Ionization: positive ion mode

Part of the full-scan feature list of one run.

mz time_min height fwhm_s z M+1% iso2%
141.963 0.36 1.2e2 10 - - -
158.967 0.50 7.8e1 17 - - -
141.964 0.61 1.2e2 9 1 14 16
223.993 0.70 4.5e2 3 - - -
111.013 0.70 2.6e2 5 - - -
641.888 0.70 1.9e2 3 - - -
382.935 0.70 1.8e2 4 - - -
642.887 0.70 1.5e2 3 - - -
183.970 0.70 1.2e2 4 - - -
671.843 0.70 1.2e2 3 1 61 45
128.025 0.70 1.2e2 4 - - -
151.039 0.70 9.9e1 5 - - -
524.912 0.70 8.3e1 4 - - -
299.906 0.70 6.7e1 4 - - -
385.926 0.70 6.5e1 5 - - -
110.002 0.71 7.6e2 3 - - -
182.966 0.71 3.8e2 3 - - -
200.978 0.71 2.9e2 4 - - -
112.010 0.71 2.6e2 5 1 5 -
640.891 0.71 2.5e2 3 - - -
639.893 0.71 2.0e2 3 - - -
638.895 0.71 2.0e2 3 - - -
225.995 0.71 1.7e2 4 1 19 -
213.921 0.71 1.6e2 4 - - -
224.997 0.71 1.5e2 3 - - -
184.967 0.71 1.4e2 4 1 18 12
413.889 0.71 1.4e2 4 - - -
114.991 0.71 1.4e2 4 - - -
384.934 0.71 1.3e2 3 - - -
268.955 0.71 1.3e2 4 - - -
383.936 0.71 1.2e2 3 - - -
410.930 0.71 1.1e2 2 - - -
201.981 0.71 9.3e1 3 - - -
412.925 0.71 8.6e1 3 - - -
414.892 0.71 8.0e1 3 - - -
669.843 0.71 7.8e1 3 - - -
270.952 0.71 7.4e1 4 - - -
526.908 0.71 7.3e1 2 - - -
525.917 0.71 6.0e1 4 - - -
100.028 0.71 5.5e1 4 - - -
140.966 0.72 1.5e2 4 - - -
415.883 0.72 7.1e1 4 - - -
411.930 0.72 5.9e1 3 - - -
269.958 0.72 5.9e1 3 - - -
214.922 0.72 5.7e1 4 - - -
112.971 0.73 6.0e1 4 - - -
610.729 0.77 1.5e2 3 - - -
1032.541 0.77 1.3e2 3 - - -
510.791 0.77 1.3e2 3 - - -
1114.507 0.77 8.5e1 2 - - -
678.719 0.77 8.1e1 3 - - -
426.829 0.77 8.1e1 3 - - -
526.764 0.78 4.6e2 3 1 8 -
626.703 0.78 1.6e2 3 - - -
190.919 0.78 1.6e2 3 - - -
946.575 0.78 1.2e2 3 - - -
862.614 0.78 1.2e2 3 - - -
780.650 0.78 1.0e2 2 - - -
846.639 0.78 7.1e1 4 - - -
290.850 0.79 2.9e3 3 - - -
206.885 0.79 1.7e3 2 - - -
542.736 0.79 1.1e3 2 1 7 57
122.925 0.79 1.0e3 4 - - -
292.852 0.79 1.0e3 3 - - -
274.880 0.79 3.7e2 4 - - -
442.802 0.79 3.4e2 3 - - -
124.927 0.79 2.1e2 3 - - -
374.817 0.79 1.7e2 3 - - -
794.626 0.79 1.6e2 3 - - -
546.737 0.79 1.5e2 3 - - -
291.860 0.79 1.4e2 2 - - -
294.852 0.79 1.1e2 4 - - -
712.664 0.79 9.5e1 3 - - -
762.674 0.79 8.2e1 3 - - -
612.725 0.79 7.6e1 3 - - -
458.775 0.79 9.0e2 3 - - -
208.890 0.79 5.5e2 3 - - -
460.776 0.79 4.3e2 3 - - -
462.776 0.79 9.4e1 3 - - -
214.849 0.79 7.1e1 4 - - -
1366.374 0.79 5.5e1 2 - - -
222.995 0.81 3.0e2 2 - - -
175.123 0.82 5.2e2 2 - - -
185.038 0.82 4.6e2 2 - - -
171.021 0.82 3.5e2 3 - - -
212.854 0.82 2.2e2 3 - - -
105.113 0.82 6.7e1 3 - - -
133.064 0.83 1.7e2 3 - - -
174.896 0.83 1.4e2 6 - - -
104.106 0.84 4.8e2 4 - - -
310.822 0.84 7.4e1 2 - - -
130.051 0.85 3.9e2 4 1 11 -
148.063 0.85 4.3e2 4 - - -
104.072 0.85 1.1e2 3 - - -
102.057 0.85 8.9e1 3 - - -
147.079 0.86 3.7e2 5 - - -
219.031 0.88 9.3e1 4 - - -
455.122 0.89 4.6e2 3 1 17 -
138.057 0.90 2.9e2 3 - - -
293.066 0.91 6.8e2 3 - - -
263.021 0.91 4.0e2 10 - - -
203.155 0.91 1.0e2 3 - - -
427.101 0.92 1.3e2 2 - - -
161.096 0.92 8.3e1 3 - - -
116.072 0.93 3.5e2 4 1 13 -
489.200 0.93 2.4e2 3 - - -
476.173 0.93 1.1e2 5 - - -
707.226 0.93 1.1e2 4 1 25 -
1066.334 0.93 8.5e1 4 - - -
503.217 0.93 8.4e1 5 - - -
543.138 0.94 9.2e2 3 1 22 13
325.118 0.94 7.1e2 3 1 14 -
382.087 0.94 6.5e2 6 - - -
383.086 0.94 5.0e2 6 1 18 -
365.111 0.94 4.1e2 5 1 14 -
127.041 0.94 3.2e2 3 1 11 -
335.070 0.94 2.9e2 2 1 16 -
145.054 0.94 2.4e2 3 - - -
505.184 0.94 2.0e2 2 - - -
523.194 0.94 1.4e2 2 - - -
1407.447 0.94 1.0e2 4 1 69 -
271.088 0.94 6.7e1 2 - - -
109.032 0.94 6.4e1 2 - - -
276.124 0.95 5.6e2 3 - - -
490.188 0.95 1.6e2 4 1 28 -
147.082 0.95 1.5e2 5 - - -
289.097 0.95 1.5e2 3 - - -
348.073 0.95 1.3e2 3 - - -
277.119 0.95 1.2e2 2 - - -
123.058 0.95 9.0e1 3 - - -
883.263 0.95 8.6e1 2 1 62 80
484.128 0.95 8.0e1 3 - - -
259.089 0.95 5.5e1 2 - - -
723.205 0.96 3.6e2 4 1 28 -
738.162 0.96 1.8e2 4 1 53 -
1065.327 0.96 1.7e2 3 - - -
541.142 0.96 1.1e2 4 1 35 -
712.204 0.96 1.1e2 3 2 66 -
475.189 0.96 9.4e1 4 - - -
514.140 0.96 9.2e1 4 - - -
396.043 0.96 8.1e1 8 - - -
739.175 0.97 7.7e1 4 - - -
247.051 0.98 5.9e1 5 - - -
118.089 1.02 1.1e2 6 - - -
460.212 1.02 7.7e1 4 - - -
277.036 1.09 5.6e1 4 - - -
277.976 1.12 7.2e1 4 - - -
276.125 1.16 7.9e1 6 - - -
118.088 1.29 1.7e2 4 1 5 -
381.090 1.29 8.7e1 3 1 15 -
348.075 1.30 1.9e2 2 - - -
217.137 1.30 7.7e1 2 - - -
161.096 1.31 1.1e2 3 - - -
242.997 1.35 9.1e1 4 - - -
133.035 1.41 9.4e1 5 - - -
150.062 1.43 1.5e2 6 - - -
462.993 1.47 1.6e2 4 1 27 30
169.016 1.48 3.2e2 3 1 13 -
462.984 1.48 1.8e2 3 1 24 26
113.025 1.48 1.3e2 3 - - -
461.979 1.48 1.2e2 3 - - -
125.026 1.48 9.4e1 5 - - -
141.020 1.48 9.2e1 5 - - -
227.021 1.48 7.9e1 4 - - -
242.996 1.49 1.8e2 4 1 16 -
143.038 1.49 9.8e1 3 - - -
222.068 1.49 8.8e1 4 - - -
405.990 1.49 7.9e1 4 - - -
141.024 1.49 7.7e1 3 - - -
450.993 1.49 5.7e1 4 1 36 -
337.094 1.50 3.3e2 3 2 30 -
338.097 1.50 7.1e1 4 - - -
393.989 1.51 2.0e2 3 - - -
129.022 1.51 1.6e2 3 - - -
139.006 1.51 1.5e2 4 - - -
438.993 1.51 1.4e2 3 - - -
322.090 1.51 7.1e1 7 - - -
111.010 1.51 6.2e1 4 - - -
201.044 1.51 6.1e1 4 - - -
155.039 1.52 7.2e1 4 - - -
141.963 1.79 6.8e1 19 - - -
322.089 1.82 2.0e2 4 2 27 -
643.180 1.82 6.3e1 4 1 27 -
330.068 1.83 8.2e1 4 - - -
332.141 1.83 7.2e1 2 - - -
542.062 1.84 5.4e1 2 - - -
113.036 1.84 2.2e2 3 - - -
245.083 1.84 5.4e1 4 - - -
182.081 1.88 7.4e2 3 - - -
165.055 1.88 5.4e2 3 - - -
136.077 1.88 2.9e2 3 1 10 -
613.165 1.88 1.2e2 3 - - -
147.047 1.88 1.1e2 3 - - -
183.090 1.88 1.1e2 4 - - -
123.048 1.88 1.1e2 3 - - -
119.053 1.88 7.8e1 3 - - -
166.063 1.88 7.8e1 3 - - -
307.084 1.89 1.7e2 5 2 24 -
346.062 1.89 1.0e2 3 - - -
307.087 1.89 1.4e2 5 1 23 -
101.025 1.89 1.3e2 3 - - -
132.102 1.96 4.8e2 2 - - -
269.114 1.98 3.8e2 3 - - -
136.064 1.98 3.7e2 3 - - -
152.063 2.05 9.8e1 3 - - -
113.967 2.14 5.6e1 8 - - -
160.081 2.27 1.2e2 3 1 16 -
120.076 2.55 7.1e2 3 - - -
167.095 2.55 1.7e2 3 - - -
121.087 2.55 1.5e2 4 - - -
131.053 2.55 9.1e1 2 - - -
220.123 2.71 2.1e2 3 - - -
219.139 2.73 8.7e1 3 - - -
203.143 2.86 6.0e1 4 - - -
130.970 2.87 5.4e1 36 - - -
113.967 2.99 5.8e1 59 - - -
235.148 3.10 2.9e2 3 1 19 -
205.100 3.20 3.8e2 3 - - -
189.079 3.20 1.7e2 2 - - -
188.071 3.21 6.2e2 3 - - -
593.204 3.22 7.2e1 3 - - -
483.049 3.22 6.1e1 4 - - -
307.175 3.23 6.0e1 5 - - -
177.060 3.27 8.2e1 3 - - -
231.176 3.35 1.0e2 3 - - -
177.057 3.37 4.2e2 3 - - -
178.063 3.37 5.6e1 3 - - -
177.058 3.55 1.8e2 4 1 9 -
581.151 3.60 2.8e3 3 1 30 -
563.145 3.60 5.4e1 3 - - -
581.155 3.72 3.6e2 3 1 27 -
595.172 3.77 9.0e1 4 - - -
581.148 3.80 5.2e3 5 - - -
582.159 3.80 1.8e3 6 1 27 5
580.150 3.80 1.6e2 4 - - -
613.152 3.80 1.1e2 8 - - -
1161.310 3.80 7.8e1 3 1 81 -
563.139 3.81 9.4e1 5 - - -
579.138 3.81 6.9e1 6 - - -
245.193 3.86 8.3e1 2 - - -
565.155 3.89 3.7e3 3 1 31 8
547.151 3.89 1.1e2 3 - - -
233.090 3.89 5.4e1 4 - - -
611.162 3.92 2.6e3 3 1 30 8
209.157 3.92 1.8e2 2 - - -
664.088 3.92 6.8e1 2 - - -
665.086 3.92 6.4e1 4 - - -
442.131 3.92 5.8e1 3 - - -
565.159 3.98 6.9e2 3 1 34 -
595.172 4.00 1.6e2 3 - - -
113.968 4.03 5.9e1 13 - - -
565.139 4.06 6.1e3 3 - - -
566.161 4.06 2.7e3 5 1 22 5
547.150 4.06 2.4e2 3 1 28 -
1129.317 4.06 1.5e2 3 1 58 -
1693.474 4.06 1.2e2 2 1 59 39
1182.225 4.06 9.3e1 3 - - -
618.075 4.06 8.3e1 4 - - -
1183.235 4.07 1.1e2 4 - - -
619.078 4.07 6.1e1 5 - - -
339.077 4.08 1.1e2 3 1 17 9
665.092 4.09 5.8e1 4 - - -
449.102 4.12 2.7e3 3 - - -
450.115 4.12 7.6e2 3 1 24 -
431.105 4.12 8.7e1 2 - - -
448.107 4.13 1.6e2 3 - - -
565.152 4.16 4.5e3 4 - - -
547.150 4.16 1.8e2 3 1 24 -
568.166 4.16 8.8e1 3 - - -
318.187 4.16 7.4e1 3 1 27 -
587.139 4.16 5.4e1 10 - - -
625.184 4.17 6.4e1 3 - - -
595.173 4.22 4.9e2 5 1 33 -
464.131 4.24 4.7e2 3 1 23 -
445.120 4.24 1.5e2 3 - - -
462.122 4.24 8.8e1 4 - - -
236.187 4.25 2.9e2 3 - - -
533.168 4.28 7.0e1 4 - - -
596.173 4.29 2.3e3 3 1 25 -
433.118 4.29 2.8e2 3 1 24 -
648.087 4.29 1.6e2 2 - - -
1242.249 4.29 8.7e1 3 1 121 61
617.158 4.29 6.5e1 3 - - -
480.227 4.34 2.3e2 3 1 31 -
579.176 4.36 1.4e2 3 - - -
239.135 4.36 7.7e1 3 - - -
197.087 4.38 7.9e1 3 - - -
757.202 4.39 8.5e2 2 1 42 -
179.074 4.39 1.2e2 3 - - -
655.196 4.41 7.1e1 3 - - -
787.214 4.41 9.0e2 3 1 40 15
678.094 4.42 1.1e2 3 - - -
482.243 4.42 8.2e1 3 - - -
625.180 4.43 3.4e3 4 1 41 11
535.149 4.45 6.1e2 3 - - -
480.228 4.46 1.7e2 3 1 25 -
433.115 4.56 9.8e2 3 1 25 6
346.218 4.57 1.6e2 3 - - -
609.194 4.57 1.0e2 3 - - -
579.175 4.59 5.4e1 2 - - -
113.967 4.62 6.7e1 36 - - -
311.131 4.65 6.9e1 2 - - -
520.199 4.65 6.5e1 3 1 34 -
448.136 4.69 7.6e2 3 - - -
429.122 4.69 3.9e2 3 1 24 -
946.173 4.69 7.1e1 2 - - -
449.134 4.70 1.7e2 3 - - -
469.125 4.71 5.9e1 4 1 40 -
463.125 4.72 1.1e3 4 1 25 6
639.195 4.73 8.0e1 3 - - -
669.175 4.74 2.3e2 3 1 36 -
801.230 4.85 1.5e3 3 1 34 12
741.208 4.85 1.3e3 3 1 41 13
478.144 4.85 8.5e2 3 1 24 -
459.134 4.85 2.6e2 3 - - -
969.272 4.85 2.6e2 3 1 42 17
1294.370 4.85 6.8e1 2 - - -
493.130 4.86 3.5e3 3 1 29 -
331.075 4.86 2.6e3 3 - - -
985.274 4.86 8.7e1 3 - - -
1233.343 4.86 8.3e1 2 1 70 -
330.081 4.86 6.5e1 4 - - -
332.088 4.87 7.2e2 4 1 20 -
495.150 4.87 2.5e2 3 - - -
1263.358 4.87 2.2e2 3 1 59 25
771.221 4.88 3.7e3 3 1 36 10
774.224 4.88 9.4e1 4 - - -
824.137 4.88 6.7e1 3 1 71 -
360.233 4.90 1.8e2 4 - - -
655.193 4.91 1.0e2 3 - - -
301.075 4.92 3.0e2 2 1 17 -
463.132 4.93 1.9e2 4 - - -
515.159 4.95 5.8e2 3 - - -
639.195 5.02 3.2e2 5 - - -
360.237 5.03 8.4e1 2 - - -
609.193 5.07 1.7e2 3 - - -
347.082 5.08 9.5e1 3 - - -
577.163 5.09 2.3e2 4 1 31 -
509.136 5.09 7.0e1 3 - - -
741.215 5.12 2.5e2 4 1 42 -
772.216 5.15 6.2e1 3 - - -
771.222 5.16 1.9e2 3 - - -
503.199 5.20 1.2e2 3 - - -
520.197 5.20 6.4e1 3 1 31 -
130.971 5.23 5.9e1 29 - - -
875.228 5.24 9.9e1 3 - - -
741.194 5.25 6.5e1 4 1 34 -
493.137 5.29 1.4e3 3 1 25 -
463.127 5.32 2.0e2 3 1 26 -
515.167 5.33 7.5e1 4 - - -
493.141 5.51 1.3e2 3 - - -
719.224 5.53 3.0e3 3 1 34 10
515.158 5.53 9.3e2 4 1 27 6
754.264 5.53 4.3e2 3 1 41 13
831.176 5.53 1.6e2 3 1 56 -
689.215 5.53 1.2e2 4 1 32 -
514.155 5.53 9.8e1 2 - - -
736.227 5.53 8.3e1 2 - - -
764.197 5.53 6.9e1 2 - - -
759.225 5.54 1.8e2 3 - - -
689.218 5.72 1.0e2 3 - - -
579.137 5.72 2.2e3 3 1 29 8
673.083 5.72 5.4e1 3 - - -
549.129 5.77 5.6e2 3 1 29 -
775.217 5.89 5.7e2 3 1 39 -
1463.734 5.95 6.5e1 4 - - -
745.204 5.99 1.3e2 3 1 34 -
727.196 6.05 7.2e1 3 - - -
775.217 6.06 5.6e2 3 1 32 11
130.970 6.27 6.7e1 75 - - -
130.973 6.62 5.7e1 5 - - -
128.955 6.70 6.4e1 68 - - -
130.971 7.03 7.1e1 98 - - -
331.087 7.07 1.0e2 4 - - -
351.218 7.15 8.3e1 5 - - -
275.206 7.15 2.8e2 5 - - -
293.218 7.15 1.3e2 4 1 23 -
364.140 7.16 8.5e1 5 1 28 -
195.143 7.16 7.3e1 4 - - -
276.213 7.16 5.5e1 5 - - -
307.093 7.58 6.1e1 4 - - -
295.233 7.59 1.2e2 6 - - -
195.141 7.59 1.0e2 6 - - -
353.233 7.59 8.2e1 4 - - -
277.222 7.59 9.5e1 6 - - -
179.147 7.68 1.2e2 5 - - -
161.136 7.69 8.1e1 6 - - -
113.967 7.83 7.0e1 351 - - -
186.961 7.93 5.4e1 3 - - -
158.966 8.01 1.6e2 189 - - -
128.956 8.16 6.3e1 102 - - -
228.202 8.31 6.0e1 9 - - -
130.970 8.47 6.4e1 39 - - -
130.969 8.52 5.5e1 3 - - -
128.955 8.80 6.0e1 30 - - -
387.184 9.06 3.7e2 12 1 32 -
432.242 9.06 1.6e2 14 - - -
418.227 9.07 9.9e1 6 - - -
409.167 9.10 6.2e1 7 - - -
432.245 9.12 1.5e2 9 1 31 -
